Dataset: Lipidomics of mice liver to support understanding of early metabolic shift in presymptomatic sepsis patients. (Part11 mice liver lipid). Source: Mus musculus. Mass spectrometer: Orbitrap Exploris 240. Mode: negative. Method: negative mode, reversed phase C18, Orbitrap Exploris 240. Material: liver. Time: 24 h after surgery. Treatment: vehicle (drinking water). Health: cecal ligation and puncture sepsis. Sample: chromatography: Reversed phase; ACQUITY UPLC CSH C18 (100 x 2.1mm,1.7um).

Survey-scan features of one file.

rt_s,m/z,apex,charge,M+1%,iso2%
623,970.438,1.5e5,-,-,-
623,960.473,9.9e4,-,-,-
623,997.503,9.4e4,-,-,-
623,1038.424,8.2e4,1,57,-
623,1156.412,7.8e4,-,-,-
623,1101.463,7.4e4,-,-,-
623,984.458,6.9e4,-,-,-
623,1163.432,6.7e4,-,-,-
624,212.911,9.9e4,-,-,-
624,910.206,9.2e4,1,61,-
624,1038.488,8.0e4,-,-,-
624,1093.440,7.9e4,-,-,-
624,492.362,7.8e4,-,-,-
624,966.491,2.3e5,-,-,-
624,907.208,1.9e5,1,86,-
624,820.157,1.5e5,-,-,-
624,1087.128,1.5e5,1,70,43
624,1085.128,1.4e5,-,-,-
624,893.610,1.4e5,1,52,-
624,239.052,6.9e4,-,-,-
624,353.200,6.8e4,-,-,-
625,929.516,2.9e5,1,29,-
625,817.157,2.7e5,1,73,60
625,767.634,1.7e5,-,-,-
625,852.514,1.6e5,-,-,-
625,948.456,1.5e5,1,57,-
625,996.501,1.5e5,-,-,-
625,827.499,1.4e5,-,-,-
625,966.195,1.4e5,-,-,-
625,979.500,1.3e5,-,-,-
625,893.155,1.1e5,-,-,-
625,727.107,1.0e5,-,-,-
625,1044.435,1.0e5,-,-,-
625,1148.200,9.8e4,-,-,-
625,277.184,8.5e4,-,-,-
625,1064.489,8.2e4,-,-,-
625,958.471,7.8e4,-,-,-
625,1011.480,7.5e4,-,-,-
625,789.144,7.4e4,-,-,-
626,865.509,3.6e5,1,39,-
626,970.501,2.7e5,-,-,-
626,954.458,2.4e5,-,-,-
626,1027.455,2.4e5,-,-,-
626,912.470,2.2e5,1,73,-
626,980.457,1.7e5,1,88,81
626,227.493,8.8e4,-,-,-
626,1096.447,8.6e4,-,-,-
626,1230.418,8.0e4,-,-,-
626,206.966,7.8e4,-,-,-
626,291.200,7.5e4,-,-,-
626,1069.218,6.7e4,-,-,-
626,780.554,6.5e4,-,-,-
626,201.071,2.1e5,-,-,-
626,421.226,2.0e5,-,-,-
626,901.523,2.0e5,-,-,-
626,491.359,1.9e5,-,-,-
626,909.206,1.7e5,-,-,-
626,915.473,1.3e5,-,-,-
626,297.153,1.3e5,-,-,-
626,1049.451,1.3e5,-,-,-
626,908.467,1.2e5,-,-,-
626,461.116,9.7e4,-,-,-
626,921.467,8.1e4,-,-,-
627,886.484,4.2e5,1,49,-
627,203.087,4.0e5,-,-,-
627,918.487,2.5e5,1,72,-
627,829.535,2.4e5,1,60,-
627,978.495,1.7e5,-,-,-
627,1010.477,1.5e5,-,-,-
627,956.455,1.2e5,1,89,-
627,967.193,1.0e5,1,64,-
627,986.473,1.0e5,-,-,-
627,840.470,8.9e4,-,-,-
627,1016.493,8.8e4,-,-,-
627,924.458,8.1e4,-,-,-
628,1053.249,3.6e5,-,-,-
628,911.465,2.3e5,-,-,-
628,203.074,2.0e5,-,-,-
628,343.995,1.7e5,-,-,-
628,1110.107,1.7e5,1,58,-
628,965.195,1.4e5,-,-,-
628,1048.237,1.2e5,-,-,-
628,1155.133,1.2e5,-,-,-
628,1012.480,7.8e4,-,-,-
628,900.521,3.9e5,-,-,-
628,225.025,2.8e5,-,-,-
628,914.472,2.4e5,-,-,-
628,953.471,2.2e5,-,-,-
629,826.495,2.9e5,-,-,-
629,1055.246,1.5e5,-,-,-
629,1050.251,9.9e4,-,-,-
629,894.485,8.8e4,-,-,-
629,997.505,8.5e4,-,-,-
629,299.044,8.3e4,-,-,-
630,241.056,3.4e5,-,-,-
630,825.500,3.1e5,-,-,-
630,942.565,1.4e5,-,-,-
630,1069.219,1.0e5,-,-,-
630,1021.458,9.8e4,-,-,-
630,1137.245,7.5e4,-,-,-
630,1032.408,7.4e4,-,-,-
630,1002.454,6.3e4,-,-,-
630,1026.448,3.9e5,-,-,-
630,1051.249,3.9e5,1,80,-
630,298.047,1.6e5,-,-,-
630,888.468,9.9e4,1,78,-
630,265.148,8.3e4,-,-,-
630,1156.133,8.3e4,-,-,-
630,1079.466,7.6e4,-,-,-
631,948.507,3.1e5,1,49,-
631,1094.442,3.0e5,1,69,27
631,892.484,2.4e5,-,-,-
631,1166.121,1.9e5,-,-,-
631,1054.247,1.9e5,-,-,-
631,1153.131,1.5e5,1,81,-
631,1022.218,1.4e5,-,-,-
631,866.462,1.2e5,1,60,-
631,1151.130,1.2e5,1,91,-
631,916.468,1.2e5,-,-,-
631,1156.415,1.1e5,-,-,-
631,1028.460,1.1e5,-,-,-
631,581.526,8.9e4,-,-,-
631,362.874,7.1e4,-,-,-
631,983.462,6.7e4,-,-,-
632,971.508,2.0e5,-,-,-
632,837.535,1.6e5,-,-,-
632,1148.198,1.6e5,1,52,-
632,1025.448,1.4e5,-,-,-
632,955.461,1.4e5,-,-,-
632,1038.229,1.0e5,1,81,-
632,960.472,9.7e4,-,-,-
632,1139.231,9.7e4,1,98,-
632,1087.424,8.3e4,-,-,-
632,1028.172,7.4e4,-,-,-
632,810.526,6.8e4,-,-,-
632,249.978,3.1e5,-,-,-
632,1174.150,1.4e5,1,86,88
632,239.949,1.4e5,-,-,-
632,1071.216,1.1e5,-,-,-
632,1070.217,9.2e4,-,-,-
633,1167.120,1.3e5,1,81,58
633,1064.488,1.0e5,-,-,-
633,1116.433,8.5e4,-,-,-
633,1068.222,7.9e4,-,-,-
633,1050.450,7.6e4,-,-,-
633,960.547,7.2e4,-,-,-
633,899.582,6.9e4,-,-,-
633,1058.478,6.5e4,-,-,-
634,1032.471,4.1e5,-,-,-
634,1108.109,4.0e5,1,68,-
634,1145.198,2.1e5,1,104,105
634,1100.460,2.0e5,1,48,-
634,1164.121,1.6e5,1,96,-
634,1162.430,1.5e5,1,58,-
634,595.101,9.9e4,-,-,-
634,893.488,9.8e4,-,-,-
634,909.471,9.1e4,-,-,-
634,1038.425,8.8e4,-,-,-
634,1023.450,8.2e4,-,-,-
634,1224.399,7.7e4,1,60,-
634,795.564,7.2e4,-,-,-
634,804.573,7.0e4,-,-,-
634,212.946,6.8e4,-,-,-
634,1016.427,6.6e4,-,-,-
634,1048.444,1.3e5,-,-,-
634,512.166,1.1e5,-,-,-
634,971.444,8.2e4,-,-,-
634,1078.464,7.3e4,-,-,-
634,348.984,6.8e4,-,-,-
634,1084.415,6.8e4,1,74,-
634,840.612,6.6e4,-,-,-
635,1104.112,3.9e5,-,-,-
635,860.541,2.0e5,-,-,-
635,1168.447,7.6e4,-,-,-
635,1106.412,6.3e4,-,-,-
636,794.560,2.3e5,-,-,-
637,922.512,1.1e5,1,73,-
637,861.544,9.8e4,1,31,-
638,895.155,6.7e4,1,58,-
639,966.195,6.3e4,1,91,-
640,584.526,1.6e5,1,51,12
640,574.497,8.4e4,1,41,39
640,893.155,7.6e4,1,80,-
646,868.606,7.9e4,-,-,-
650,313.054,7.6e4,-,-,-
650,764.581,8.6e4,1,48,-
650,465.247,8.0e4,-,-,-
652,249.978,2.7e5,1,8,-
652,502.137,2.1e5,-,-,-
652,239.949,1.8e5,-,-,-
652,261.892,1.6e5,-,-,-
652,504.135,1.4e5,-,-,-
652,512.166,1.4e5,1,23,-
652,257.819,1.4e5,-,-,-
652,776.341,1.3e5,1,43,91
652,263.889,1.3e5,-,-,-
652,274.960,1.2e5,-,-,-
652,786.369,1.2e5,1,34,63
652,231.917,1.2e5,-,-,-
652,225.897,1.2e5,-,-,-
